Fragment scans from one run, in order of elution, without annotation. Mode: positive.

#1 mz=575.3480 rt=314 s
123.082 14
161.006 10
171.101 23
189.113 28
214.118 15
227.067 16
227.129 100
228.126 13
245.134 27
314.184 10
351.210 11
369.227 50
370.236 22
387.239 66
389.233 14
397.222 14
415.232 38
445.260 10
539.330 22
539.398 12
541.321 13
557.334 33

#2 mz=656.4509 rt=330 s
196.173 10
227.129 20
242.056 10
249.174 13
252.266 14
282.278 100
283.281 22
297.172 11
300.294 90
301.293 18
302.161 30
307.145 13
327.137 11
352.228 9
380.157 15
398.195 20
449.322 11
451.099 9
465.296 9
515.287 10
553.355 18
571.356 9

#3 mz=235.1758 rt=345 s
86.094 100
119.050 18
189.082 56

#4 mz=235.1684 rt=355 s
86.095 100
146.105 25

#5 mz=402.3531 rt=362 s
109.059 3
240.925 4
263.208 2
268.204 3
272.154 2
283.262 100
284.266 14
285.269 8
296.299 2
297.292 6
304.065 3
320.292 3
349.171 4
383.300 2
402.358 77

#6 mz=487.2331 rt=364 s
125.100 8
163.106 7
193.045 6
239.156 6
282.200 6
315.183 5
319.225 10
326.253 6
335.267 4
353.260 6
363.264 5
367.281 11
369.149 5
375.906 5
402.162 5
408.375 7
417.147 6
437.174 4
453.186 4
460.202 4
471.326 9
487.230 100

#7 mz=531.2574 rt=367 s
123.077 6
178.096 9
186.097 11
197.081 7
213.113 7
275.174 4
279.220 5
293.928 4
319.223 7
359.228 8
379.161 5
399.247 4
411.296 7
417.211 5
428.292 5
451.317 4
477.318 5
495.313 4
515.352 8
523.119 3
529.357 9
531.254 100

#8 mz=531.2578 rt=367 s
159.079 9
227.136 6
275.193 3
295.166 4
298.056 6
313.173 4
362.310 5
363.056 3
408.278 3
411.308 5
413.318 5
431.249 7
433.270 6
439.180 3
451.293 4
451.390 4
452.322 6
452.371 4
467.260 3
529.254 4
529.308 5
531.259 100

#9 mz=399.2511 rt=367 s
140.041 14
149.105 7
158.105 9
199.073 20
225.090 14
296.298 51
299.163 45
299.790 8
300.159 7
317.219 10
353.131 11
399.255 100

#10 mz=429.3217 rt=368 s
103.049 9
156.992 8
225.113 8
236.122 9
255.136 6
258.122 5
271.228 7
275.194 5
287.171 16
309.284 22
313.193 9
325.314 7
333.169 9
369.911 3
382.132 4
391.330 8
392.287 4
395.289 8
414.309 7
427.239 5
427.386 6
429.319 100

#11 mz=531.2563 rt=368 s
144.944 10
223.099 7
265.150 11
275.149 10
283.224 9
284.176 8
298.174 10
299.181 7
300.087 5
309.200 6
343.249 9
357.217 12
364.302 5
409.112 7
411.315 17
452.356 5
453.374 6
470.394 3
477.332 8
486.239 7
531.257 100

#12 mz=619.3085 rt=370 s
137.135 4
185.947 7
213.040 5
239.079 7
245.934 11
247.933 6
267.940 11
270.912 4
287.949 6
288.931 5
309.945 5
329.967 5
331.955 13
349.963 4
353.959 5
393.964 10
413.970 4
456.980 5
499.355 5
540.005 19
558.009 7
619.310 100

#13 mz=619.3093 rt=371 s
95.082 1
227.927 2
229.926 2
239.088 3
246.920 2
247.932 2
248.918 1
254.921 1
265.105 1
267.941 3
290.933 2
329.954 4
331.951 1
393.979 2
455.977 2
475.986 3
477.983 2
499.362 6
500.374 1
540.002 5
558.015 2
619.312 100

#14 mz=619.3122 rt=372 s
134.086 3
227.927 6
229.927 3
239.090 5
246.921 6
289.946 4
290.925 5
314.197 3
331.963 3
391.982 4
393.974 12
413.983 10
455.982 4
476.000 4
477.986 12
481.355 3
499.360 19
500.361 5
539.411 5
540.006 16
540.425 7
619.311 100

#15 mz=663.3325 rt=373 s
99.073 2
187.093 2
213.117 2
221.154 2
239.080 1
275.171 1
283.117 2
301.276 1
302.288 1
331.029 1
354.224 2
377.219 2
381.201 1
442.342 1
461.251 1
543.385 7
544.390 1
562.375 1
583.436 1
616.411 1
661.434 1
663.335 100

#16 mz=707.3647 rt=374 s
153.129 2
163.119 2
276.122 2
283.172 4
294.203 3
309.132 4
495.327 2
520.329 2
543.383 3
565.286 2
579.346 3
584.396 2
587.416 8
588.430 2
589.413 4
607.428 3
619.310 2
627.414 3
644.015 3
689.435 3
705.406 2
707.359 100

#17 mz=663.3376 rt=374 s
117.093 3
169.101 2
224.155 2
239.084 2
243.123 3
265.101 2
301.282 3
343.243 2
385.231 3
415.262 3
429.245 3
447.270 2
543.388 13
544.390 3
561.337 2
561.387 3
562.417 5
584.375 3
584.456 3
615.386 2
661.426 3
663.339 100

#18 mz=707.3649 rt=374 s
143.104 2
203.141 3
222.082 2
257.152 3
267.174 3
319.136 3
354.251 2
379.119 2
459.271 3
537.142 2
539.176 3
561.323 2
587.410 13
588.418 10
605.439 2
606.430 4
607.380 3
607.425 2
625.285 3
675.462 2
689.424 2
707.364 100

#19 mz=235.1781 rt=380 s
151.072 17
188.121 10
205.098 15
218.961 13
235.182 100

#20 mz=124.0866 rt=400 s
123.767 7
123.796 3
124.036 45
124.085 100

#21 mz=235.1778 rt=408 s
86.094 34
102.063 5
176.084 6
235.180 100

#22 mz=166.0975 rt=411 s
124.087 22
166.096 100

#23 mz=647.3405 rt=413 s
113.041 3
169.104 3
189.163 2
192.113 3
220.143 2
239.088 2
335.251 2
347.247 2
369.316 2
390.282 2
435.358 2
439.353 4
457.325 3
470.313 3
473.363 2
527.393 13
530.355 2
546.407 3
585.880 2
644.011 2
645.394 5
647.339 100

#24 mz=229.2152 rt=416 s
85.095 100
89.055 62
115.057 88
211.200 24

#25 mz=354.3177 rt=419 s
99.059 9
111.994 4
117.071 7
118.074 7
135.083 7
148.084 6
149.098 7
189.163 9
205.196 7
215.185 8
291.200 7
296.282 5
313.294 14
329.296 4
331.301 89
332.284 4
332.312 10
349.319 4
351.279 4
351.324 11
352.320 5
354.320 100

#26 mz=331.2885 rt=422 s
85.097 18
95.082 20
96.090 25
97.100 20
165.117 21
169.074 29
207.128 37
224.016 17
232.101 16
239.234 100
240.241 10
240.757 9
313.275 89
314.269 15
315.270 21
329.168 16

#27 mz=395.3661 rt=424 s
81.065 38
131.083 86
133.101 41
142.165 61
145.099 100
149.026 59
159.115 53
173.132 70
200.163 58
207.204 20
208.214 42
221.197 47
251.241 48
285.256 98
290.282 26
292.927 56
316.331 33
339.312 41
353.286 56
378.198 47
380.277 73

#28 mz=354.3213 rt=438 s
93.031 11
99.060 10
113.077 7
118.088 9
145.104 7
147.081 4
203.140 6
216.921 12
231.123 6
244.101 6
254.288 6
311.279 5
313.293 15
314.290 12
331.303 100
332.304 31
333.313 14
337.315 7
349.309 7
349.342 3
350.670 2
354.322 36

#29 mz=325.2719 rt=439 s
249.153 4
265.248 5
289.194 12
291.224 10
309.199 9
323.185 3
325.271 100

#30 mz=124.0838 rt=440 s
123.091 5
123.170 1
123.394 2
124.035 11
124.086 100

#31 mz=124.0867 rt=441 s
123.091 9
123.962 3
124.036 25
124.087 100

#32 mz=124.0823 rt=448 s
115.961 100

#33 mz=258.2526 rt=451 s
75.042 18
85.098 30
87.039 15
87.925 5
95.082 16
101.059 19
103.072 37
109.098 16
117.088 8
118.095 27
122.103 17
173.151 12
175.091 15
187.095 7
187.170 15
215.206 20
216.099 19
258.252 100

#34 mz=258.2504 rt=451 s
83.047 14
85.102 59
87.046 4
89.058 16
103.077 16
110.098 6
131.104 7
143.105 11
143.139 11
163.150 20
174.106 13
187.171 19
237.214 15
258.254 100

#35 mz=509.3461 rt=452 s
111.115 5
155.183 4
193.123 6
194.117 5
197.074 4
206.195 3
236.146 5
257.239 6
268.290 5
271.263 4
277.195 4
366.116 5
376.268 4
390.323 4
391.341 4
395.223 4
449.166 4
467.344 4
493.409 15
506.277 5
507.339 11
509.346 100

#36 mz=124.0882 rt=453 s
123.088 18
124.033 23
124.089 100

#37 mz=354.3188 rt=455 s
77.002 4
83.084 3
95.015 5
103.055 3
113.079 6
115.059 3
117.074 6
127.092 4
139.110 3
141.106 3
145.101 3
147.083 5
172.113 3
271.172 3
285.272 4
313.293 11
314.300 3
331.302 77
332.303 19
349.310 4
350.316 4
354.317 100

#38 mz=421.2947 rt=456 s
103.078 25
115.071 17
137.105 4
171.119 14
175.107 14
178.978 19
265.171 16
283.149 26
371.296 15
379.292 17
401.356 15
405.330 14
407.364 20
419.077 20
421.291 100

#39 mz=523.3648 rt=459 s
99.118 3
179.064 2
187.146 2
203.121 1
209.070 2
211.094 2
212.095 1
227.923 1
239.124 1
251.132 2
267.130 2
313.265 2
315.287 3
437.358 1
443.371 2
463.300 1
485.379 1
487.354 1
505.308 2
507.426 2
521.335 20
523.359 100

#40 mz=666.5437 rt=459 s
145.122 100
146.124 18
167.106 11
185.094 9
217.185 11
289.238 47
290.246 8
311.283 6
361.313 8
385.193 7
411.200 7
419.285 7
425.230 7
433.364 8
434.359 8
477.313 6
523.359 12
649.526 18
650.529 9
663.427 7
663.465 10
664.474 6

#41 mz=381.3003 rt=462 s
127.097 4
193.088 3
232.069 4
317.117 3
319.149 4
324.255 5
330.650 1
381.298 100

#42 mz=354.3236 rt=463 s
81.069 4
93.029 3
95.016 12
101.041 4
117.072 10
122.073 4
127.088 3
132.092 3
147.084 6
149.103 4
205.147 6
216.186 3
313.296 16
314.289 4
329.296 5
331.304 84
332.304 25
333.317 3
339.288 4
349.308 8
350.319 7
354.319 100

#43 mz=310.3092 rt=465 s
93.064 4
117.090 9
125.128 7
128.108 7
169.058 14
170.153 5
186.875 7
191.176 4
198.182 8
226.263 11
240.232 4
250.151 7
254.053 10
265.246 10
266.263 4
275.264 7
276.279 6
293.283 36
294.304 6
310.314 100

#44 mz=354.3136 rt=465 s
95.011 8
99.059 7
111.061 9
113.135 8
117.069 9
149.096 7
151.138 6
181.137 5
220.209 6
255.216 8
279.779 7
296.286 11
313.291 26
314.301 34
329.283 5
331.147 8
331.304 100
332.306 35
332.932 7
333.299 11
349.302 11
354.315 100

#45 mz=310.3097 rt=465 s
97.099 7
99.083 6
117.096 9
121.068 11
121.101 8
125.131 3
153.135 10
166.164 3
167.145 8
169.159 8
170.151 10
191.180 5
219.210 9
226.214 6
242.867 12
247.242 19
275.267 7
293.212 7
310.313 100

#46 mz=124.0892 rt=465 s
123.094 7
124.035 26
124.086 100
124.221 1

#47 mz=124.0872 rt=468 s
107.864 5
124.086 100

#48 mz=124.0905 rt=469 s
123.090 15
123.113 4
124.034 23
124.086 100

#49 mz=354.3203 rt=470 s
95.016 5
97.101 4
100.056 5
117.071 4
125.130 4
132.087 4
147.083 4
157.103 6
165.103 5
175.106 4
245.234 4
313.292 15
314.291 6
315.293 6
318.314 4
321.061 5
331.137 4
331.302 100
332.305 30
333.303 6
349.314 9
354.320 88

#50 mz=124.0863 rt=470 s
124.036 19
124.087 100

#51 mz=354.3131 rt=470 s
97.049 10
99.060 20
103.053 9
117.078 6
125.126 6
131.082 6
141.105 6
163.115 6
171.135 8
210.947 6
224.145 7
245.231 7
253.291 7
297.172 6
313.292 25
314.296 11
331.305 100
331.944 6
332.304 46
333.317 8
349.313 15
350.314 7

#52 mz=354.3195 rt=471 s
95.092 5
103.073 3
111.045 5
117.073 8
126.136 5
127.089 3
131.077 3
147.079 4
149.125 2
153.089 4
191.139 3
250.170 3
251.265 2
254.287 3
313.284 25
314.295 6
331.302 100
332.296 11
333.309 3
336.311 2
349.314 5
354.315 57

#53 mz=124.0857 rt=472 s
123.088 8
124.034 13
124.088 100

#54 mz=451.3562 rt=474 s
105.071 26
161.132 27
172.127 24
173.135 33
175.107 27
186.141 24
187.146 100
188.150 61
189.161 33
201.166 67
203.176 31
205.121 30
241.197 32
248.179 25
255.211 35
261.164 32
311.289 31
327.252 28
336.276 27
391.332 79
419.335 31
449.331 28

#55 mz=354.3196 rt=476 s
89.109 5
97.047 5
99.058 10
101.041 6
117.073 12
147.083 16
152.010 6
153.090 5
181.196 6
191.146 7
285.271 6
293.177 5
313.307 10
314.300 10
317.239 7
321.276 5
329.288 5
331.299 72
332.310 17
335.918 5
349.318 10
354.318 100

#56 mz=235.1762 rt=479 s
86.096 12
209.139 4
235.179 100

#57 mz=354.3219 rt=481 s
93.037 2
96.015 5
99.065 3
111.116 4
117.068 7
123.048 2
125.062 4
131.089 6
147.088 8
153.161 2
166.096 4
230.146 5
273.143 2
302.262 3
313.292 19
314.279 3
326.024 3
331.303 98
332.309 22
349.324 6
352.210 4
354.318 100

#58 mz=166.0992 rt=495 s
124.086 9
148.092 5
166.097 100

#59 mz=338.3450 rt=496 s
97.098 11
100.073 15
107.083 13
123.113 18
127.120 10
165.170 12
192.168 13
198.188 8
226.262 13
227.237 16
233.220 7
249.222 9
249.893 7
256.262 8
272.871 12
280.305 9
296.151 7
302.867 6
303.300 12
304.325 15
321.310 7
338.343 100

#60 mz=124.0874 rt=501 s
84.040 2
124.086 100

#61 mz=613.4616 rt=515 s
105.047 3
118.088 3
147.010 3
231.171 3
281.284 2
291.181 2
291.212 2
293.172 2
329.096 2
352.218 2
361.223 2
389.258 2
399.237 2
423.358 3
441.201 2
465.171 2
465.264 2
505.340 2
597.570 2
611.333 2
611.567 2
613.465 100

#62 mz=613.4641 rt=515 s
123.044 3
131.070 3
189.165 4
228.198 2
249.069 2
274.056 3
304.123 5
337.163 3
341.168 2
359.192 5
368.158 3
369.203 3
387.129 3
409.349 2
412.356 3
428.357 3
452.721 3
610.325 4
610.400 2
610.526 3
611.432 5
613.465 100

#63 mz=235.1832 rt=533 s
86.098 17
235.181 100

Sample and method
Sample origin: Homo sapiens
Mass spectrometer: maXis
Preparation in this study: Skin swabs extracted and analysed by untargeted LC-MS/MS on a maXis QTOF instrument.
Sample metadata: material: skin swab; clinical group: healthy
Project: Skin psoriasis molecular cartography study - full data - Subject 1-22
